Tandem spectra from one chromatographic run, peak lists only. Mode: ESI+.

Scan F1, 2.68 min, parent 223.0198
55.0539 / 5, 56.9643 / 6, 61.0393 / 4, 69.0694 / 4, 73.0462 / 20, 74.0053 / 18, 76.0210 / 6, 81.0694 / 4, 84.9590 / 7, 91.0567 / 20, 93.0691 / 5, 104.9997 / 5, 122.0262 / 47, 191.0010 / 5, 192.9628 / 5, 207.0324 / 15, 208.9881 / 4, 209.0108 / 100

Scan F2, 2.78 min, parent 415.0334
73.0461 / 72, 91.0566 / 100, 313.2039 / 7, 326.9667 / 7, 331.2137 / 5, 344.9754 / 96, 345.0241 / 4, 415.0357 / 21

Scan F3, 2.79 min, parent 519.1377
73.0461 / 22, 91.0566 / 22, 149.0438 / 23, 167.0544 / 43, 223.0622 / 4, 225.0419 / 5, 239.0937 / 12, 281.0507 / 12, 283.0295 / 8, 299.0605 / 100, 344.9752 / 24, 359.0270 / 7, 415.0361 / 6

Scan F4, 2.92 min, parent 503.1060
73.0462 / 39, 91.0567 / 53, 149.0439 / 43, 150.0442 / 8, 167.0546 / 94, 168.0551 / 37, 239.0935 / 18, 240.0954 / 7, 281.0509 / 10, 282.0516 / 11, 284.0277 / 6, 299.0607 / 84, 300.0614 / 100, 344.9751 / 27, 345.9761 / 38, 359.0272 / 12, 360.0292 / 13, 416.0359 / 24

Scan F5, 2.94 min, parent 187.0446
56.9643 / 20, 69.0329 / 4, 100.9902 / 5, 101.0076 / 25, 119.0181 / 100, 137.0286 / 26, 145.0337 / 14, 163.0441 / 5

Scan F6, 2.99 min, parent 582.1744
194.0478 / 29, 212.0577 / 11, 220.0281 / 6, 238.0373 / 65, 256.0476 / 59, 356.0780 / 6, 383.0894 / 5, 401.1005 / 100, 401.1580 / 6, 419.1131 / 5

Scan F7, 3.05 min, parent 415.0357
73.0461 / 71, 91.0565 / 93, 313.2029 / 4, 326.9656 / 8, 344.9752 / 100, 415.0359 / 21

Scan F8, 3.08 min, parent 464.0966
146.9955 / 4, 194.0484 / 6, 201.0431 / 4, 205.0123 / 12, 210.0424 / 6, 212.0585 / 45, 238.0380 / 14, 241.0121 / 3, 256.0483 / 100, 270.0635 / 5, 274.0594 / 5, 331.0607 / 3, 332.0545 / 25, 349.0706 / 9, 350.0643 / 4, 464.0957 / 7

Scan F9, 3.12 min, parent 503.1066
73.0465 / 28, 91.0569 / 34, 149.0443 / 33, 167.0548 / 67, 221.0832 / 4, 239.0939 / 17, 281.0506 / 12, 283.0293 / 7, 299.0606 / 100, 344.9749 / 34, 359.0270 / 12, 415.0344 / 14

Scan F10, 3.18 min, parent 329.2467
56.9644 / 7, 84.9591 / 36, 98.9747 / 19, 110.9746 / 30, 116.9851 / 9, 128.9852 / 35, 146.9957 / 15, 150.9810 / 8, 168.9915 / 32, 187.0020 / 100, 189.0061 / 7, 196.9866 / 9, 205.0126 / 50, 214.9970 / 26, 223.0025 / 10, 229.0129 / 13, 241.0129 / 22, 329.2483 / 7

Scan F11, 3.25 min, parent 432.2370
56.9643 / 6, 73.0461 / 4, 91.0565 / 4, 160.0635 / 3, 170.0479 / 5, 171.0318 / 4, 188.0584 / 7, 189.0424 / 7, 206.0689 / 23, 224.0793 / 18, 301.1427 / 23, 302.1259 / 4, 319.1527 / 100, 337.1632 / 13

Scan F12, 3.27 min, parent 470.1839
176.0652 / 4, 228.0214 / 7, 231.1094 / 3, 244.0155 / 3, 246.0316 / 6, 256.0157 / 12, 260.9960 / 3, 262.0262 / 6, 272.0113 / 7, 274.0265 / 20, 280.0385 / 3, 290.0221 / 6, 292.0367 / 4, 339.0919 / 5, 357.1006 / 25, 375.1109 / 31, 393.1211 / 10, 470.1841 / 100

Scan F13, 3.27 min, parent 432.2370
56.9644 / 6, 73.0463 / 13, 91.0566 / 17, 98.9838 / 9, 149.0224 / 6, 174.0240 / 5, 176.0643 / 6, 182.8335 / 5, 206.0688 / 24, 207.0729 / 7, 224.0801 / 17, 225.0839 / 10, 301.1427 / 11, 302.1452 / 16, 319.1533 / 47, 320.1560 / 100, 338.1671 / 7, 363.0226 / 7

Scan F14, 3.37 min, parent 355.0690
57.0697 / 4, 61.0099 / 5, 72.0802 / 21, 73.0462 / 78, 74.0458 / 13, 74.0497 / 7, 86.0960 / 3, 90.0905 / 5, 91.0567 / 100, 92.0562 / 18, 95.0846 / 4, 259.8721 / 3, 268.9767 / 5, 269.9778 / 16, 285.0088 / 24, 286.0093 / 69, 304.0208 / 6, 311.2931 / 11

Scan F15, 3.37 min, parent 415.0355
61.0098 / 5, 73.0461 / 71, 86.0957 / 5, 91.0566 / 95, 176.0652 / 3, 313.2049 / 6, 326.9655 / 7, 331.2133 / 3, 344.9752 / 100, 415.0358 / 16

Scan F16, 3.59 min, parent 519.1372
73.0461 / 24, 91.0566 / 23, 149.0438 / 19, 167.0542 / 43, 225.0422 / 8, 239.0938 / 10, 281.0513 / 11, 283.0289 / 12, 299.0604 / 100, 344.9750 / 23, 359.0268 / 12, 415.0369 / 7

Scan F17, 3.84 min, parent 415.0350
73.0461 / 68, 91.0566 / 92, 313.2043 / 13, 326.9658 / 10, 331.2146 / 8, 344.9755 / 100, 345.0240 / 4, 415.0363 / 21

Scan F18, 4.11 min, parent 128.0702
53.0382 / 7, 54.0334 / 7, 55.0175 / 5, 55.0538 / 25, 56.0491 / 5, 57.0443 / 6, 65.0381 / 6, 67.0411 / 13, 68.0490 / 6, 70.0645 / 100, 80.0488 / 9, 82.0644 / 92, 83.0723 / 5, 84.0801 / 5, 86.0594 / 7, 100.0749 / 75, 110.0592 / 13, 128.0698 / 54

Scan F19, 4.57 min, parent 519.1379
73.0461 / 18, 91.0566 / 26, 149.0438 / 18, 167.0544 / 43, 221.0829 / 3, 223.0637 / 3, 225.0416 / 7, 239.0938 / 10, 281.0510 / 11, 283.0288 / 9, 299.0605 / 100, 344.9749 / 25, 359.0277 / 8, 415.0360 / 7

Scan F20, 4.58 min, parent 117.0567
56.9644 / 98, 71.0679 / 4, 84.9590 / 100, 89.0379 / 5, 90.0457 / 12, 102.9695 / 12, 115.0535 / 3, 117.0565 / 29

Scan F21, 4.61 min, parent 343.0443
56.9643 / 12, 57.0694 / 10, 73.0462 / 29, 84.9591 / 13, 91.0567 / 37, 93.0534 / 10, 98.9747 / 19, 110.9746 / 32, 128.9852 / 34, 146.9958 / 14, 183.0072 / 24, 201.0175 / 100, 219.0282 / 55, 229.0124 / 13, 237.0172 / 15, 243.0280 / 18, 255.0284 / 32, 315.0500 / 9

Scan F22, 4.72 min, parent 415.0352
73.0461 / 72, 91.0566 / 100, 313.2037 / 15, 326.9672 / 8, 331.2151 / 9, 344.9754 / 96, 415.0358 / 21

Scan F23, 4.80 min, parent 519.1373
73.0461 / 22, 91.0565 / 25, 149.0439 / 19, 167.0544 / 50, 223.0633 / 5, 225.0413 / 6, 239.0939 / 11, 281.0507 / 10, 283.0295 / 9, 299.0606 / 100, 344.9755 / 24, 359.0276 / 10, 415.0359 / 8

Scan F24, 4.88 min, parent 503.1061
73.0463 / 44, 91.0567 / 38, 149.0440 / 44, 150.0450 / 11, 167.0547 / 90, 168.0556 / 31, 239.0938 / 17, 240.0951 / 13, 281.0508 / 11, 282.0508 / 13, 299.0609 / 71, 300.0613 / 100, 344.9752 / 19, 345.9760 / 36, 359.0276 / 14, 360.0278 / 18, 416.0350 / 21, 451.2685 / 6

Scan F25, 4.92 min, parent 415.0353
73.0461 / 66, 91.0566 / 92, 295.1934 / 3, 313.2039 / 11, 326.9660 / 7, 331.2148 / 6, 344.9753 / 100, 345.0245 / 3, 415.0350 / 18

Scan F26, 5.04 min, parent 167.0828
94.0726 / 4, 103.0536 / 4, 104.0569 / 24, 120.0801 / 14, 121.0834 / 100

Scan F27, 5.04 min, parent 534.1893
178.0532 / 7, 196.0636 / 25, 222.0429 / 20, 240.0532 / 100, 254.0685 / 9, 351.0996 / 7, 369.1104 / 93, 387.1213 / 13

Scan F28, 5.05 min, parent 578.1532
210.0495 / 100, 391.0936 / 17, 578.1533 / 12

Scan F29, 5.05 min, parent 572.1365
242.9944 / 7, 277.9999 / 6, 296.0106 / 7, 307.0271 / 6, 333.0058 / 11, 335.0211 / 8, 351.0167 / 12, 353.0320 / 9, 390.0270 / 5, 404.0434 / 8, 422.0531 / 6, 425.0681 / 10, 443.0789 / 6, 465.0630 / 5, 480.0761 / 5, 481.0820 / 53, 499.0923 / 8, 572.1365 / 100

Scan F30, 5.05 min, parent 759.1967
184.0728 / 12, 210.0492 / 64, 211.0523 / 8, 300.0382 / 16, 333.0078 / 7, 335.0219 / 7, 351.0179 / 12, 391.0931 / 71, 425.0685 / 9, 443.0778 / 8, 465.0612 / 7, 480.0733 / 7, 481.0820 / 59, 499.0922 / 7, 572.0390 / 8, 572.1364 / 100, 590.1469 / 8, 759.1944 / 45

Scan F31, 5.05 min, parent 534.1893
56.9645 / 6, 178.0531 / 38, 179.0563 / 9, 196.0643 / 10, 204.0326 / 12, 205.0362 / 11, 222.0428 / 100, 223.0459 / 49, 240.0535 / 51, 241.0565 / 24, 243.2839 / 5, 347.9582 / 6, 352.1027 / 10, 369.1115 / 57, 370.1146 / 98, 388.0359 / 10, 388.1269 / 8, 411.4568 / 6

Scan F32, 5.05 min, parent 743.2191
210.0492 / 44, 211.0514 / 5, 244.0245 / 19, 246.8720 / 4, 262.0367 / 5, 286.7019 / 4, 300.0378 / 25, 357.0193 / 10, 375.1149 / 9, 391.0390 / 8, 391.0933 / 100, 393.1269 / 10, 449.0844 / 10, 475.9180 / 4, 505.0975 / 9, 506.4382 / 5, 652.1613 / 11, 743.2193 / 56

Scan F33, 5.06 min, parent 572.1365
210.0486 / 20, 242.9938 / 11, 271.7061 / 10, 278.0008 / 18, 296.0125 / 12, 307.0286 / 12, 333.0064 / 15, 334.0099 / 18, 335.0199 / 9, 351.0179 / 13, 352.0216 / 16, 353.0322 / 25, 426.0710 / 24, 444.0845 / 11, 466.0648 / 9, 481.0811 / 50, 482.0846 / 100, 500.0931 / 12

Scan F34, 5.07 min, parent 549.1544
120.0798 / 6, 164.9193 / 9, 175.0072 / 100, 193.0173 / 23, 196.0333 / 19, 197.0371 / 6, 210.0497 / 22, 211.0516 / 6, 221.0137 / 6, 275.9897 / 7, 294.0803 / 10, 340.0902 / 6, 385.0865 / 8, 461.7275 / 6, 518.0392 / 6

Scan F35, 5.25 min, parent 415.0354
61.0100 / 4, 73.0461 / 70, 91.0565 / 92, 295.1926 / 3, 313.2031 / 11, 326.9656 / 6, 331.2147 / 8, 344.9751 / 100, 415.0355 / 21

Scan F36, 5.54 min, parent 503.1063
73.0464 / 29, 91.0569 / 31, 149.0443 / 33, 167.0548 / 66, 239.0940 / 15, 281.0506 / 11, 283.0291 / 6, 299.0604 / 100, 344.9749 / 34, 359.0270 / 14, 415.0342 / 14

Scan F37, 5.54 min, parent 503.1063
73.0462 / 41, 91.0567 / 47, 149.0440 / 45, 150.0444 / 13, 167.0546 / 94, 168.0552 / 29, 239.0941 / 12, 240.0940 / 14, 281.0508 / 10, 282.0513 / 11, 283.0304 / 8, 284.0281 / 8, 299.0610 / 82, 300.0615 / 100, 344.9752 / 23, 345.9762 / 40, 360.0271 / 14, 416.0384 / 17

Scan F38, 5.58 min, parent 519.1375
73.0462 / 22, 91.0567 / 24, 149.0439 / 22, 167.0545 / 46, 223.0625 / 3, 225.0421 / 5, 239.0940 / 10, 281.0508 / 11, 283.0293 / 6, 299.0607 / 100, 344.9751 / 24, 359.0274 / 10, 415.0355 / 11

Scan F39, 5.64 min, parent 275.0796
55.0539 / 5, 56.9644 / 82, 74.9748 / 36, 84.9589 / 11, 86.9747 / 30, 105.0689 / 6, 119.0344 / 5, 145.0165 / 6, 157.0159 / 9, 163.0267 / 10, 175.0271 / 34, 188.9549 / 6, 193.0375 / 100, 206.9653 / 9, 211.0481 / 51, 228.9985 / 5, 263.0796 / 6

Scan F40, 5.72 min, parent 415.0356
61.0100 / 4, 73.0461 / 68, 91.0565 / 90, 167.0546 / 3, 295.1934 / 4, 313.2039 / 18, 326.9671 / 7, 331.2133 / 8, 344.9752 / 100, 415.0359 / 20

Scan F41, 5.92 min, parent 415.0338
73.0463 / 65, 91.0568 / 90, 139.0124 / 19, 218.9447 / 5, 218.9690 / 94, 295.1942 / 3, 313.2038 / 13, 326.9665 / 8, 331.2140 / 8, 344.9753 / 100, 345.0233 / 5, 415.0354 / 23

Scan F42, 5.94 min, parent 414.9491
61.0099 / 3, 73.0461 / 62, 91.0566 / 90, 139.0120 / 9, 218.9471 / 4, 218.9688 / 47, 295.1926 / 3, 313.2043 / 16, 326.9666 / 8, 331.2134 / 7, 344.9753 / 100, 345.0238 / 4

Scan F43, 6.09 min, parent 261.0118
56.9643 / 11, 79.0534 / 5, 80.9472 / 100, 81.0691 / 5, 84.9591 / 10, 93.0693 / 4, 95.0849 / 5, 149.0220 / 11, 149.0342 / 4, 155.0007 / 9, 170.9949 / 6, 173.0115 / 6, 182.9957 / 5, 189.0060 / 6, 201.0070 / 7, 219.0168 / 13, 228.9994 / 8, 237.0286 / 5

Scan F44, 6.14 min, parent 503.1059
73.0462 / 37, 91.0567 / 46, 92.0559 / 10, 149.0441 / 37, 150.0457 / 13, 167.0547 / 85, 168.0552 / 34, 239.0945 / 14, 240.0957 / 13, 281.0515 / 12, 284.0297 / 9, 299.0605 / 86, 300.0614 / 100, 344.9753 / 20, 345.9752 / 34, 357.8803 / 7, 360.0286 / 12, 416.0369 / 17

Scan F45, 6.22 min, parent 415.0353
61.0101 / 3, 73.0461 / 72, 91.0565 / 100, 295.1924 / 4, 313.2037 / 15, 326.9645 / 7, 331.2137 / 10, 344.9750 / 99, 345.0240 / 3, 415.0349 / 22

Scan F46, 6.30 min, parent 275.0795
56.9643 / 100, 74.9749 / 4, 83.9801 / 4, 84.9589 / 7, 92.9852 / 7, 125.0010 / 4, 129.0215 / 19, 134.0059 / 19, 143.0112 / 23, 147.0319 / 40, 157.0166 / 11, 161.0109 / 4, 165.0419 / 7, 175.0269 / 30, 184.0318 / 27, 193.0372 / 51, 201.0788 / 6, 211.0479 / 12

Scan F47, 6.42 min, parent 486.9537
96.9565 / 13, 227.9936 / 100, 230.0100 / 8, 246.0041 / 51, 291.9556 / 13, 309.9664 / 9, 333.0521 / 5, 359.0313 / 13

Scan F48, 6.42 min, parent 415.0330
73.0461 / 63, 91.0566 / 92, 313.2037 / 9, 326.9654 / 7, 331.2144 / 5, 344.9755 / 100, 345.0238 / 3, 415.0359 / 19

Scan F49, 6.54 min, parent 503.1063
73.0464 / 30, 91.0569 / 29, 149.0443 / 32, 167.0548 / 71, 221.0841 / 3, 239.0941 / 17, 281.0509 / 12, 283.0297 / 7, 299.0609 / 100, 344.9754 / 32, 359.0272 / 12, 415.0351 / 15

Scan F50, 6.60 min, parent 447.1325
56.9646 / 4, 192.0325 / 11, 206.0480 / 4, 210.0429 / 6, 217.0641 / 10, 224.0587 / 3, 233.0589 / 8, 235.0745 / 40, 243.0448 / 5, 261.0538 / 77, 275.0693 / 11, 279.0641 / 100, 293.0797 / 13, 316.0593 / 6, 402.1110 / 8, 430.1055 / 6, 447.1319 / 6

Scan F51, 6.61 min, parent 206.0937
74.0231 / 3, 116.0569 / 4, 118.0643 / 24, 118.0730 / 3, 119.0678 / 54, 131.0677 / 5, 132.0800 / 4, 133.0834 / 14, 143.0681 / 8, 144.0763 / 12, 145.0833 / 29, 146.0592 / 29, 147.0625 / 100, 160.0941 / 11, 171.0626 / 12, 189.0731 / 46

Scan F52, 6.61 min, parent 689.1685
244.9744 / 9, 262.9844 / 9, 317.0108 / 18, 335.0217 / 16, 345.0046 / 4, 356.0230 / 7, 372.0164 / 6, 374.0323 / 46, 390.0265 / 14, 392.0429 / 38, 410.0529 / 4, 430.0469 / 4, 458.0699 / 6, 485.0828 / 10, 503.0896 / 100, 521.1013 / 6, 559.1033 / 9, 689.1682 / 38

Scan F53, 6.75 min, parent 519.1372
73.0461 / 26, 91.0565 / 23, 149.0438 / 24, 167.0545 / 46, 221.0832 / 3, 223.0626 / 4, 225.0418 / 7, 239.0939 / 10, 281.0507 / 11, 283.0294 / 10, 299.0607 / 100, 344.9756 / 24, 359.0276 / 9, 415.0363 / 10

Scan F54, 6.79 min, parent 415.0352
73.0461 / 70, 91.0565 / 82, 295.1938 / 4, 313.2045 / 13, 326.9680 / 6, 331.2126 / 7, 344.9753 / 100, 345.0242 / 4, 399.0055 / 3, 415.0356 / 20

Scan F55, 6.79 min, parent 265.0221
56.9644 / 9, 84.9591 / 19, 175.0064 / 4, 193.0165 / 100, 195.0322 / 5, 211.0270 / 68, 239.0222 / 8, 257.0326 / 7

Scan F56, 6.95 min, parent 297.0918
56.9644 / 9, 62.9813 / 8, 84.9590 / 27, 97.9907 / 4, 107.0072 / 4, 121.0228 / 3, 154.0280 / 5, 165.0490 / 4, 195.0597 / 5, 209.0754 / 3, 229.1037 / 9, 237.0288 / 8, 255.0392 / 63, 265.0233 / 8, 273.0497 / 66, 283.0316 / 19, 285.0446 / 3, 297.0911 / 100

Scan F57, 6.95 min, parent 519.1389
73.0461 / 21, 91.0565 / 24, 149.0438 / 21, 167.0545 / 45, 223.0621 / 4, 225.0419 / 9, 239.0937 / 13, 281.0505 / 11, 283.0295 / 7, 299.0608 / 100, 344.9758 / 23, 359.0274 / 10, 415.0352 / 9

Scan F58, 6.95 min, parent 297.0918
61.0102 / 8, 84.9590 / 7, 97.0274 / 3, 136.0609 / 100, 238.0540 / 4, 238.9858 / 5, 254.0095 / 5, 255.0400 / 4, 256.0417 / 12, 256.9954 / 7, 273.0483 / 4, 274.0519 / 18, 284.0336 / 14

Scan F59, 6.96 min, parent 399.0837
56.9643 / 7, 97.9905 / 3, 154.0278 / 4, 161.0289 / 4, 219.0200 / 3, 237.0284 / 12, 255.0390 / 95, 273.0496 / 100, 355.0928 / 4, 373.1032 / 10, 399.0823 / 20

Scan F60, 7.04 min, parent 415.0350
73.0461 / 71, 91.0565 / 100, 295.1935 / 5, 313.2032 / 18, 326.9662 / 8, 331.2145 / 8, 344.9753 / 96, 415.0343 / 13

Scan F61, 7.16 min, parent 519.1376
73.0461 / 26, 91.0565 / 23, 149.0439 / 24, 167.0544 / 44, 223.0631 / 3, 225.0414 / 8, 239.0939 / 8, 281.0503 / 13, 283.0297 / 8, 299.0605 / 100, 344.9751 / 27, 359.0278 / 9, 415.0341 / 5

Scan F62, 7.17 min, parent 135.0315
56.9643 / 42, 70.9796 / 7, 79.0535 / 5, 84.9589 / 100, 88.9898 / 5, 95.0484 / 3, 102.9694 / 12, 107.0001 / 6

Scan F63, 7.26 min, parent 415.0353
73.0463 / 65, 91.0567 / 87, 295.1921 / 4, 313.2032 / 15, 326.9650 / 7, 331.2142 / 8, 344.9748 / 100, 415.0353 / 24

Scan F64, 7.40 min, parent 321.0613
55.0541 / 5, 56.9644 / 16, 66.8985 / 4, 81.0700 / 5, 159.0267 / 19, 183.0294 / 11, 239.0922 / 19, 245.8021 / 6, 251.0920 / 27, 269.1027 / 100

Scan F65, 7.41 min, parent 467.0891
217.0053 / 14, 260.9949 / 16, 267.0578 / 19, 283.0522 / 18, 285.0679 / 41, 301.0636 / 15, 303.0780 / 19, 329.0575 / 29, 335.1205 / 18, 347.0684 / 16, 353.1304 / 59, 355.0393 / 19, 369.1256 / 14, 371.1408 / 42, 373.0480 / 100, 391.0578 / 96, 397.1211 / 19, 415.1308 / 54

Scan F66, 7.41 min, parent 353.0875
72.0803 / 7, 96.9569 / 4, 165.0195 / 5, 183.0303 / 10, 199.2085 / 3, 209.0078 / 4, 227.0191 / 7, 229.0343 / 3, 233.0831 / 6, 239.0927 / 23, 251.0923 / 97, 269.1029 / 100, 285.0690 / 4, 295.0817 / 5, 321.0656 / 7, 321.2081 / 5, 339.0732 / 33, 339.2198 / 11

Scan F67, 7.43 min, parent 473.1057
175.0336 / 100, 176.0369 / 41, 209.9091 / 3, 340.0815 / 3, 404.1426 / 8

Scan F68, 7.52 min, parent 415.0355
61.0102 / 4, 73.0462 / 68, 91.0566 / 90, 295.1970 / 5, 313.2043 / 17, 326.9640 / 6, 331.2147 / 9, 344.9756 / 100, 345.0239 / 5, 369.2280 / 3, 415.0357 / 20

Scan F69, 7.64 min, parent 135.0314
56.9644 / 44, 70.9797 / 9, 79.0536 / 5, 84.9590 / 100, 88.9899 / 7, 95.0484 / 3, 102.9695 / 12, 107.0001 / 7

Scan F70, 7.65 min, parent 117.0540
56.9644 / 94, 84.9590 / 100, 102.9695 / 13, 115.0535 / 3, 117.0565 / 4

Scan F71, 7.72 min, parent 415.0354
61.0099 / 3, 73.0461 / 67, 91.0565 / 87, 313.2032 / 10, 326.9662 / 8, 331.2143 / 4, 344.9752 / 100, 415.0359 / 23

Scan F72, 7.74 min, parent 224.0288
56.9644 / 52, 62.9813 / 4, 79.0535 / 3, 93.0692 / 11, 121.0642 / 4, 165.0538 / 5, 192.0324 / 40, 210.0428 / 100, 224.0284 / 25

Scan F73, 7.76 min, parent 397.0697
56.9644 / 17, 105.0329 / 12, 175.0267 / 5, 192.0323 / 77, 193.0355 / 47, 210.0428 / 100, 211.0461 / 74, 218.0116 / 6, 228.0533 / 16, 229.0563 / 13, 236.0221 / 67, 237.0252 / 41, 245.0301 / 5, 254.0326 / 92, 255.0358 / 64, 272.0418 / 5, 278.0323 / 14, 328.1038 / 20

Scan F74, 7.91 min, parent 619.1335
175.0334 / 14, 251.0922 / 27, 269.1028 / 27, 325.0604 / 11, 353.1310 / 11, 371.1409 / 11, 395.0293 / 33, 401.0915 / 11, 413.0390 / 11, 415.1320 / 18, 419.1009 / 14, 437.1121 / 100, 439.1283 / 11, 461.1859 / 14, 507.0809 / 33, 531.1533 / 12, 549.1647 / 61, 619.1329 / 37

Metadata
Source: Homo sapiens
MS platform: Orbitrap Fusion Lumos
Preparation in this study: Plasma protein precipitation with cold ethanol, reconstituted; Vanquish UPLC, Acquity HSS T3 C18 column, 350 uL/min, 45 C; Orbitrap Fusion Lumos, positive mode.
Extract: cold ethanol protein precipitation
Method: C18 HSS T3, positive mode
Material: plasma (NIST RM 8231 suite)
Group: suite 1 material C
Study: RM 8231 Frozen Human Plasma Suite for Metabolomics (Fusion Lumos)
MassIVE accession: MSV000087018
